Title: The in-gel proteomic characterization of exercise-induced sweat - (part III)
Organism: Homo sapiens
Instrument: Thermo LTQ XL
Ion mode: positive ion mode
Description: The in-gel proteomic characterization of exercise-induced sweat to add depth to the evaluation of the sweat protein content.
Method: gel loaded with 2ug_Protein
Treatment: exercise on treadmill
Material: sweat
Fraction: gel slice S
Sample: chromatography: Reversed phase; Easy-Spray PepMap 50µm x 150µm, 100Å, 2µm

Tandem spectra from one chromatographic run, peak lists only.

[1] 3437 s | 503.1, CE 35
**MAIN PEAKS, over 15%** 281.1 341.1 409.2 415.0 485.0
**OTHER PEAKS, up to 15%** 221.1 265.0 276.5 298.2 298.9 321.7 367.3 371.4 389.2 404.8 406.9 427.2 429.4 439.2 440.4 442.8 443.7 444.6 456.2 457.1 459.4 461.4 462.1 466.4 467.1 473.6 482.6 483.3 484.0 485.8 503.1

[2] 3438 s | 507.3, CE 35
**MAIN PEAKS, over 15%** 255.1 285.1 371.2 393.1 395.3 413.1 450.4 451.4 465.9 488.2 489.1 489.9
**OTHER PEAKS, up to 15%** 229.0 283.3 284.1 352.5 390.5 394.3 409.3 411.1 435.2 436.3 446.3 447.6 448.3 449.4 452.2 453.0 461.1 462.0 463.1 469.0 471.0 476.9 487.2 490.7

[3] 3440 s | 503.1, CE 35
**MAIN PEAKS, over 15%** 281.0 409.3 415.1 485.2
**OTHER PEAKS, up to 15%** 221.1 248.9 265.2 297.5 298.5 327.1 341.0 388.3 389.3 408.4 410.8 416.7 423.2 431.3 432.8 439.7 443.3 444.1 456.2 457.3 458.2 459.1 461.4 462.1 466.2 467.2 472.9 474.2 481.9 483.0 484.4 486.2

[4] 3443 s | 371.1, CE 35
**MAIN PEAKS, over 15%** 353.0 355.1
**OTHER PEAKS, up to 15%** 111.2 128.9 147.1 149.0 235.2 241.1 245.3 256.1 257.1 258.6 259.2 267.1 277.0 281.2 282.2 283.0 285.3 289.0 297.3 299.0 309.1 311.4 312.1 313.2 325.3 327.2 329.5 330.2 335.0 342.2 350.3 351.2 363.4 370.9

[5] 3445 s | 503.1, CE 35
**MAIN PEAKS, over 15%** 281.0 415.1 485.2
**OTHER PEAKS, up to 15%** 202.0 221.2 237.0 239.0 249.1 259.0 265.1 266.2 298.7 341.1 345.0 358.3 367.3 386.6 388.9 391.3 409.3 412.7 418.5 443.2 444.2 445.3 457.1 459.2 461.3 462.0 466.4 467.2 482.1 483.0 484.3 486.2 503.1

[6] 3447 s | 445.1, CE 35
**MAIN PEAKS, over 15%** 341.1 429.1
**OTHER PEAKS, up to 15%** 203.1 220.9 223.0 251.0 257.2 309.2 331.1 332.5 333.2 347.9 351.2 359.0 360.8 365.2 373.5 381.1 382.2 383.2 385.0 386.1 387.2 388.0 399.1 400.9 402.8 403.7 404.5 408.6 409.4 416.9 425.1 426.7 427.3 436.1

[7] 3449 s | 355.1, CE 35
**MAIN PEAKS, over 15%** 267.0 285.0
**OTHER PEAKS, up to 15%** 269.0 284.3 336.2 337.1 339.2

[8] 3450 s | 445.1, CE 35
**MAIN PEAKS, over 15%** 341.1 427.1 428.5 429.2
**OTHER PEAKS, up to 15%** 159.1 221.0 223.1 241.2 279.7 285.6 289.3 309.2 314.9 325.5 329.2 333.2 349.3 351.1 352.2 357.1 358.5 372.3 383.0 385.2 386.1 387.0 388.0 401.1 403.7 408.7 410.4 415.1 417.0 425.2 426.2 431.0

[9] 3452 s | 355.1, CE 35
**MAIN PEAKS, over 15%** 267.0
**OTHER PEAKS, up to 15%** 269.0 284.9 336.4 337.2 339.1

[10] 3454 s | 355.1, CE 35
**MAIN PEAKS, over 15%** 267.0 284.9
**OTHER PEAKS, up to 15%** 269.0 311.1 336.3 337.1 338.6 339.2

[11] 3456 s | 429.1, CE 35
**MAIN PEAKS, over 15%** 341.1
**OTHER PEAKS, up to 15%** 147.1 208.9 319.0 335.2 357.5 358.6 371.1 374.9 385.3 388.1 393.0 410.2 411.1

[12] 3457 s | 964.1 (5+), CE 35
**MAIN PEAKS, over 15%** 938.4
**OTHER PEAKS, up to 15%** 736.0 740.7 856.8 863.9 869.0 875.1 889.3 895.9 901.2 903.0 905.9 918.6 925.8 932.8 933.6 934.6 935.4 937.7 943.8 946.2 987.0 994.1 1040.7 1056.6 1062.4 1063.7 1068.9 1097.4 1126.5 1167.8 1168.5 1172.5 1203.8 1281.6 1332.9
